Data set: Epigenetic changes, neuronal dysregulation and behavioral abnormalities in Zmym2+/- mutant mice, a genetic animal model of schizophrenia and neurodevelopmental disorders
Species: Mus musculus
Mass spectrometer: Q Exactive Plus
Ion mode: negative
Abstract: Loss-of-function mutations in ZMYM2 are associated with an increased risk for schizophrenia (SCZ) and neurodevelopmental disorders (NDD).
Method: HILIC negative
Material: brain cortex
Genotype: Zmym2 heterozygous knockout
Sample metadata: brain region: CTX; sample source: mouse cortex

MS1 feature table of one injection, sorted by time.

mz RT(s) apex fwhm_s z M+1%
189.034 230 2.1e5 4 - -
305.069 230 1.9e5 9 - -
319.056 230 1.8e5 8 - -
201.802 230 1.5e5 8 - -
211.040 230 1.4e5 4 - -
199.805 231 5.6e5 8 - -
135.032 231 3.1e5 6 - -
143.046 231 1.6e5 3 - -
337.084 231 1.6e5 5 - -
327.016 231 1.6e5 4 - -
132.993 231 1.4e5 6 - -
70.946 231 1.0e6 7 - -
201.038 231 5.2e5 6 - -
94.925 231 9.4e5 2 - -
130.996 231 6.9e5 7 - -
222.012 231 4.7e5 5 - -
115.021 231 3.3e5 5 - -
299.990 231 2.1e5 4 - -
203.104 231 1.5e5 8 - -
318.131 231 1.4e5 5 - -
71.014 231 1.3e6 4 - -
128.999 231 9.9e5 3 - -
129.019 231 8.4e5 2 - -
223.010 231 4.2e5 6 - -
160.842 231 4.1e5 8 - -
162.839 231 3.8e5 7 - -
325.019 231 2.9e5 7 - -
74.940 231 2.5e5 6 - -
163.841 231 2.1e5 7 - -
144.870 231 1.5e5 7 - -
334.083 232 1.3e6 6 - -
321.131 232 4.7e5 6 - -
350.110 232 3.0e5 7 - -
526.352 232 2.9e5 4 - -
344.147 232 2.6e5 6 - -
96.922 232 2.1e5 5 - -
132.868 232 1.6e5 4 - -
304.946 232 1.3e5 3 - -
487.284 232 4.3e5 8 - -
253.021 232 2.6e5 6 - -
